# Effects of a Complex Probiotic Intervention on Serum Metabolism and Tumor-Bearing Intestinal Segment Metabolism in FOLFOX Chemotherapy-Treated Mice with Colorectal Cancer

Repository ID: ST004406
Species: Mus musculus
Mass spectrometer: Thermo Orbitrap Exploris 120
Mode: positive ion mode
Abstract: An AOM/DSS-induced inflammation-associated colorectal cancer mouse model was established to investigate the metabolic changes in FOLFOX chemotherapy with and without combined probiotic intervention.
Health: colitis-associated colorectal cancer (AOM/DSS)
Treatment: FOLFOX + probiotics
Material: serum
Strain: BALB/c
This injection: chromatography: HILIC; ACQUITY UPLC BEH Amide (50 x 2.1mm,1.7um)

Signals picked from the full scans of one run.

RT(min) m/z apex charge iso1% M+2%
0.26 946.784 4.7e6 1 53 -
0.26 968.770 4.1e6 1 58 -
0.26 576.466 4.0e6 - - -
0.26 896.770 3.5e6 1 68 -
0.27 338.342 2.3e8 - - -
0.27 369.352 1.5e8 1 30 4
0.27 520.509 2.6e7 1 36 -
0.27 714.619 1.8e7 1 53 18
0.27 282.279 1.4e7 - - -
0.27 385.347 1.3e7 - - -
0.27 690.619 1.2e7 1 54 -
0.27 655.314 1.1e7 1 35 -
0.27 672.343 4.7e6 1 38 -
0.27 226.180 4.5e6 - - -
0.27 988.772 4.1e6 1 56 -
0.27 986.758 3.6e6 1 70 -
0.28 453.168 3.5e7 - - -
0.28 336.326 1.8e7 - - -
0.28 352.321 1.2e7 - - -
0.28 228.196 4.2e6 - - -
0.29 415.212 5.5e8 1 26 -
0.29 432.238 1.5e8 1 28 -
0.29 460.270 1.5e8 1 28 -
0.29 488.301 2.5e7 - - -
0.29 281.138 1.5e7 - - -
0.29 326.254 3.5e6 - - -
0.30 274.274 1.2e7 - - -
0.31 790.622 1.6e7 1 19 -
0.31 746.606 1.0e7 1 45 11
0.31 744.591 6.5e6 1 51 -
0.31 776.559 6.1e6 1 57 -
0.31 801.618 5.6e6 1 63 -
0.31 848.654 5.1e6 1 57 -
0.31 736.576 4.6e6 - - -
0.31 778.574 4.2e6 1 37 -
0.31 816.642 3.7e6 1 37 -
0.31 824.657 3.5e6 1 55 -
0.32 304.300 5.7e7 1 23 -
0.32 752.559 6.5e6 1 42 -
0.32 824.557 5.7e6 1 40 27
0.32 87.624 3.5e6 - - -
0.33 703.575 1.3e8 1 44 18
0.33 807.636 3.5e7 1 48 -
0.33 813.684 3.0e7 1 51 17
0.33 731.607 1.6e7 1 45 13
0.33 811.667 1.5e7 1 47 -
0.33 805.624 1.2e7 - - -
0.33 701.559 9.0e6 1 43 -
0.33 729.592 7.2e6 1 38 -
0.33 78.175 6.2e6 - - -
0.33 785.652 5.8e6 - - -
0.33 780.590 4.8e6 1 36 -
0.33 689.559 4.0e6 1 37 -
0.37 237.170 6.3e6 1 13 -
0.38 171.092 1.2e7 1 12 -
0.38 184.060 4.9e6 - - -
0.39 169.076 4.1e7 1 12 -
0.39 223.154 1.7e7 1 12 -
0.39 191.081 6.5e6 1 11 -
0.39 130.065 5.0e6 1 10 -
0.39 281.196 4.4e6 1 14 -
0.39 203.081 3.8e6 1 12 -
0.40 319.227 5.0e7 1 22 -
0.40 173.071 3.4e7 1 11 -
0.40 301.216 2.5e7 1 22 -
0.40 175.087 1.7e7 1 11 -
0.40 343.227 1.5e7 - - -
0.40 341.209 7.3e6 - - -
0.40 189.148 5.6e6 - - -
0.40 171.138 5.5e6 - - -
0.40 325.216 3.6e6 - - -
0.40 267.180 3.6e6 - - -
0.41 303.232 3.5e7 1 21 -
0.41 302.305 1.7e7 - - -
0.41 209.138 1.5e7 1 9 -
0.41 158.060 6.0e6 1 13 -
0.41 327.232 5.9e6 1 28 -
0.41 221.092 4.3e6 - - -
0.42 274.274 6.0e8 1 18 -
0.42 318.300 2.8e8 1 20 -
0.42 802.620 1.1e7 - - -
0.42 288.290 6.4e6 - - -
0.42 902.576 6.3e6 1 50 -
0.42 192.159 5.2e6 - - -
0.43 362.327 8.3e7 - - -
0.43 74.096 2.2e7 - - -
0.43 728.604 1.4e7 - - -
0.43 89.071 1.3e7 - - -
0.43 246.243 1.1e7 - - -
0.43 402.249 4.2e6 - - -
0.43 860.588 3.7e6 - - -
0.43 783.648 3.7e6 - - -
0.44 700.573 1.5e8 - - -
0.44 703.575 6.9e7 1 43 17
0.44 195.123 3.4e7 1 9 -
0.44 406.353 1.9e7 1 22 -
0.44 807.638 1.6e7 1 50 28
0.44 811.670 9.3e6 1 55 -
0.44 722.555 8.5e6 1 47 -
0.44 535.035 8.1e6 1 25 -
0.44 217.105 6.1e6 - - -
0.44 738.529 5.6e6 1 44 -
0.44 218.092 5.0e6 - - -
0.44 520.509 3.4e6 - - -
0.44 240.180 3.4e6 - - -
0.46 123.055 4.3e7 1 6 -
0.46 127.080 3.8e7 1 7 -
0.46 151.096 7.6e6 - - -
0.46 785.654 3.9e6 1 54 24
0.46 239.149 3.6e6 - - -
0.47 282.279 1.0e7 1 18 -
0.47 300.290 9.4e6 1 20 -
0.47 731.607 9.1e6 1 44 13
0.47 218.211 8.1e6 1 12 -
0.47 283.175 6.7e6 1 13 -
0.47 300.202 5.3e6 1 15 -
0.47 299.149 5.1e6 - - -
0.47 450.379 5.0e6 - - -
0.47 262.238 4.6e6 - - -
0.47 321.131 4.2e6 - - -
0.47 87.401 3.9e6 - - -
0.47 344.207 3.6e6 - - -
0.48 813.685 2.1e7 1 49 16
0.49 344.228 1.8e7 1 16 2
0.49 327.201 7.0e6 1 14 -
0.50 388.254 2.6e7 1 17 3
0.51 900.684 3.6e6 1 62 -
0.52 846.637 6.7e7 1 56 -
0.52 432.280 2.6e7 1 19 3
0.52 876.683 1.3e7 1 53 -
0.52 874.668 1.2e7 1 58 -
0.52 872.653 7.7e6 - - -
0.52 878.699 7.0e6 1 48 -
0.52 87.400 6.5e6 - - -
0.52 844.621 5.4e6 1 57 -
0.52 902.698 5.3e6 1 58 -
0.52 84.285 4.8e6 - - -
0.52 878.570 4.1e6 1 61 -
0.52 880.716 3.9e6 1 46 19
0.52 804.628 3.8e6 - - -
0.52 84.510 3.5e6 - - -
0.53 818.606 8.8e7 1 53 -
0.53 848.653 5.6e7 1 51 -
0.53 794.605 5.2e7 1 49 -
0.53 820.621 4.2e7 1 46 -
0.53 822.636 3.0e7 1 50 -
0.53 854.569 2.4e7 1 58 -
0.53 824.654 2.4e7 1 48 21
0.53 476.307 1.7e7 1 22 -
0.53 816.590 1.5e7 1 56 -
0.53 852.684 1.0e7 1 54 -
0.53 862.628 8.8e6 1 44 -
0.53 89.618 6.4e6 - - -
0.53 90.178 5.5e6 - - -
0.53 92.510 4.3e6 - - -
0.54 834.600 1.1e9 1 53 20
0.54 832.584 2.5e8 1 51 -
0.54 766.574 5.5e7 1 48 -
0.54 790.574 3.9e7 1 51 -
0.54 830.568 3.1e7 1 53 -
0.54 838.629 2.7e7 1 41 18
0.54 792.589 2.7e7 1 52 -
0.54 92.845 2.6e7 - - -
0.54 804.591 2.3e7 1 50 -
0.54 796.621 2.1e7 1 40 17
0.54 780.590 1.9e7 1 49 -
0.54 856.582 1.7e7 1 50 -
0.54 860.615 1.4e7 1 55 -
0.54 858.598 1.0e7 1 51 -
0.54 872.556 9.9e6 1 34 16
0.54 520.333 8.0e6 1 24 -
0.54 92.621 5.9e6 - - -
0.54 92.957 5.8e6 - - -
0.54 86.952 4.8e6 - - -
0.54 864.644 4.3e6 1 45 -
0.55 810.601 1.2e9 1 50 20
0.55 820.584 4.1e7 1 56 23
0.55 776.559 3.4e7 1 53 -
0.55 90.179 2.7e7 1 6 -
0.55 89.843 8.6e6 - - -
0.55 848.556 8.1e6 1 56 30
0.55 825.616 5.7e6 1 43 -
0.55 90.290 5.3e6 - - -
0.55 89.955 4.5e6 - - -
0.55 774.543 3.9e6 1 54 -
0.55 828.685 3.7e6 1 44 -
0.57 806.570 1.5e9 1 52 25
0.57 796.584 3.3e7 1 46 29
0.57 332.331 2.7e7 1 21 -
0.57 752.559 2.4e7 1 48 27
0.57 804.552 2.1e7 1 54 -
0.57 828.551 1.7e7 1 52 -
0.57 748.527 1.5e7 1 51 -
0.57 844.524 1.0e7 1 62 34
0.57 800.656 7.2e6 1 36 -
0.57 802.670 3.7e6 1 68 -
0.58 782.569 8.9e8 1 49 -
0.58 304.300 1.0e8 1 23 -
0.58 800.615 2.3e7 1 47 18
0.58 87.064 2.1e7 1 5 -
0.58 724.527 9.3e6 1 39 25
0.58 772.621 8.8e6 1 39 -
0.58 84.621 7.3e6 - - -
0.58 87.624 7.3e6 - - -
0.58 742.575 7.1e6 1 49 -
0.58 750.541 6.3e6 1 43 -
0.58 820.525 5.6e6 1 40 -
0.58 90.291 5.0e6 - - -
0.58 774.637 3.6e6 1 60 -
0.59 786.600 1.4e9 1 49 25
0.59 784.583 4.8e8 1 43 -
0.59 87.177 1.8e7 - - -
0.59 824.557 1.2e7 1 41 23
0.59 744.591 1.1e7 1 51 -
0.59 87.288 8.8e6 - - -
0.59 787.508 5.0e6 - - -
0.59 87.736 3.8e6 - - -
0.59 787.527 3.6e6 - - -
0.60 772.584 6.1e7 1 48 -
0.60 774.598 2.5e7 1 41 11
0.60 84.621 2.3e7 - - -
0.60 746.606 1.9e7 1 48 12
0.60 184.073 6.9e6 - - -
0.60 770.568 6.2e6 1 50 -
0.61 758.570 2.6e9 1 47 -
0.61 760.583 1.4e9 1 40 11
0.61 84.286 1.2e8 - - -
0.61 84.510 6.1e7 - - -
0.61 780.552 3.7e7 1 48 -
0.61 756.553 3.2e7 1 44 -
0.61 796.525 2.2e7 1 42 -
0.61 798.538 9.9e6 1 45 16
0.61 746.568 9.7e6 1 48 -
0.61 84.733 5.0e6 - - -
0.62 734.570 2.0e8 1 47 11
0.62 732.553 1.7e7 1 44 -
0.62 744.553 1.3e7 1 46 -
0.62 81.619 9.4e6 - - -
0.62 730.575 8.1e6 1 33 -
0.62 728.561 6.2e6 1 49 -
0.62 748.583 5.6e6 1 41 -
0.62 720.589 4.6e6 1 42 -
0.62 702.540 4.1e6 1 24 -
0.62 81.731 4.1e6 - - -
0.65 750.602 4.5e6 1 46 -
0.71 74.096 1.4e7 1 6 -
0.73 230.248 4.0e6 1 15 -
0.74 111.055 3.5e6 - - -
0.95 150.112 3.4e6 1 6 -
1.04 184.064 6.6e6 1 5 5
1.05 139.050 5.1e6 1 6 -
1.09 74.097 1.2e7 - - -
1.12 74.096 1.4e7 - - -
1.14 154.061 7.1e6 1 6 -
1.14 286.103 5.7e6 1 11 -
1.15 809.650 2.2e7 1 50 -
1.15 113.034 3.6e6 - - -
1.20 287.044 3.8e6 - - -
1.20 283.050 3.6e6 - - -
1.21 444.057 4.1e6 - - -
1.22 713.067 4.1e7 1 9 80
1.22 711.070 3.5e7 1 11 -
1.22 709.073 1.8e7 1 11 -
1.22 1194.090 5.7e6 1 14 -
1.22 446.054 4.6e6 - - -
1.22 707.076 4.3e6 1 8 -
1.22 1190.096 3.5e6 1 16 -
1.23 717.061 1.9e7 - - -
1.23 338.050 1.8e7 - - -
1.23 340.047 1.4e7 - - -
1.23 336.053 1.0e7 - - -
1.23 179.040 9.2e6 - - -
1.23 177.043 9.0e6 - - -
1.23 719.058 7.4e6 1 6 33
1.23 285.047 6.1e6 - - -
1.23 342.044 6.1e6 - - -
1.23 1192.093 5.0e6 1 17 -
1.24 114.066 3.0e8 1 0 -
1.24 115.069 1.3e7 1 2 -
1.24 227.125 1.0e7 1 9 -
1.25 137.046 2.5e8 1 5 -
1.25 250.105 2.5e7 1 9 -
1.25 1196.087 5.2e6 - - -
1.25 273.084 4.0e6 1 9 -
1.25 138.043 3.7e6 1 6 -
1.25 115.063 3.6e6 1 5 -
1.25 1198.084 3.5e6 1 12 -
1.45 805.622 2.9e7 1 51 -
1.45 426.358 1.3e7 1 29 -
1.45 155.174 9.2e6 1 8 -
1.45 803.606 7.0e6 1 53 -
1.46 833.652 4.1e6 - - -
1.49 89.738 3.8e6 - - -
1.53 807.637 8.3e7 1 52 -
1.53 424.342 5.1e6 1 28 -
1.53 835.667 4.0e6 1 52 17
1.56 400.342 9.5e6 1 25 4
1.57 813.684 1.1e8 1 50 15
1.57 90.410 5.0e6 - - -
1.58 811.668 4.7e7 1 53 -
1.58 799.668 7.9e6 1 50 26
1.60 781.621 5.3e6 1 47 -
1.65 78.175 5.0e6 - - -
1.68 757.621 3.3e7 1 47 -
1.68 785.652 3.1e7 1 52 27
1.68 783.637 1.7e7 1 53 -
1.68 755.606 1.6e7 1 51 -
1.68 759.636 1.6e7 1 46 13
1.68 81.401 6.0e6 - - -
1.68 77.951 4.5e6 - - -
1.69 729.590 1.1e8 1 49 -
1.69 78.175 8.8e7 - - -
1.69 727.574 2.0e7 1 42 -
1.69 745.622 9.0e6 1 46 9
1.69 78.398 8.5e6 - - -
1.69 372.311 7.7e6 1 21 -
1.69 370.295 7.2e6 1 20 -
1.69 753.589 6.9e6 1 41 -
1.69 743.606 4.8e6 1 53 -
1.69 743.534 4.1e6 - - -
1.70 731.606 3.1e8 1 45 10
1.70 81.290 1.4e7 - - -
1.70 715.576 4.8e6 1 40 -
1.71 717.590 3.8e7 1 47 12
1.71 703.703 3.7e6 1 50 -
1.72 76.618 4.5e6 - - -
1.72 1065.851 3.6e6 2 116 -
1.75 703.575 3.3e9 1 43 11
1.75 78.287 6.2e7 - - -
1.75 78.398 1.5e7 - - -
1.75 704.682 4.1e6 - - -
1.76 701.559 2.5e8 1 42 -
1.76 78.175 1.4e8 - - -
1.76 725.557 3.6e7 1 44 -
1.76 741.530 2.4e7 1 50 -
1.76 78.398 1.5e7 - - -
1.76 184.073 1.4e7 1 6 -
1.76 77.952 1.1e7 - - -
1.76 722.547 5.8e6 2 112 -
1.76 704.473 4.0e6 - - -
1.77 689.559 1.5e8 1 41 10
1.77 76.618 7.0e6 - - -
1.77 508.376 6.2e6 1 30 -
1.77 550.388 5.6e6 - - -
1.78 568.340 1.2e8 1 33 -
1.79 675.543 4.7e7 1 40 10
1.80 544.339 1.0e8 1 32 -
1.80 608.465 2.3e7 1 36 8
1.80 1067.703 1.0e7 1 58 -
1.80 74.096 8.6e6 - - -
1.80 1091.704 8.4e6 1 58 -
1.80 300.199 4.5e6 - - -
1.80 506.360 4.1e6 1 28 -
1.81 524.371 8.3e8 1 29 5
1.81 1047.734 4.6e7 1 55 17
1.81 546.354 4.0e7 1 32 -
1.81 562.327 1.2e7 1 34 -
1.81 494.360 6.1e6 1 28 -
1.82 522.355 2.6e8 1 29 -
1.82 1043.702 3.6e7 1 53 -
1.82 1045.717 3.1e7 1 48 -
1.82 480.345 2.4e7 1 25 4
1.82 74.096 9.9e6 1 7 -
1.82 606.449 6.2e6 1 33 -
1.82 594.449 4.6e6 1 31 -
1.82 560.312 3.5e6 - - -
1.83 510.355 3.2e7 1 30 6
1.83 1041.685 1.5e7 1 55 -
1.85 580.434 1.8e7 1 35 7
1.85 542.321 1.1e7 1 31 -
1.86 520.340 4.4e8 1 29 -
1.86 1015.672 7.6e7 1 56 -
1.86 466.329 1.5e7 1 24 4
1.86 578.417 9.0e6 1 34 -
1.86 112.050 7.1e6 1 6 -
1.86 558.295 6.5e6 1 28 -
1.86 723.430 5.5e6 1 46 -
1.86 478.328 5.3e6 1 25 -
1.86 1005.687 5.3e6 1 65 17
1.86 184.069 4.5e6 - - -
1.87 496.340 1.4e9 1 27 5
1.87 991.672 1.3e8 1 53 17
1.87 518.322 3.5e7 1 25 -
1.87 552.402 3.5e7 1 31 6
1.87 534.295 1.9e7 1 27 -
1.87 1087.672 1.3e7 1 65 -
1.87 74.096 8.7e6 - - -
1.87 526.293 8.2e6 1 28 -
1.87 572.370 7.0e6 1 38 26
1.87 502.292 5.9e6 1 23 -
1.87 110.186 4.8e6 - - -
1.87 464.313 4.7e6 - - -
1.87 594.486 4.1e6 1 42 -
1.88 1063.672 6.7e7 1 59 24
1.88 550.386 5.9e7 1 31 -
1.88 1039.671 2.8e7 1 58 -
1.88 590.321 1.5e7 1 25 -
1.88 494.324 1.2e7 - - -
1.88 606.295 8.7e6 1 35 10
1.88 1135.672 8.1e6 1 68 -
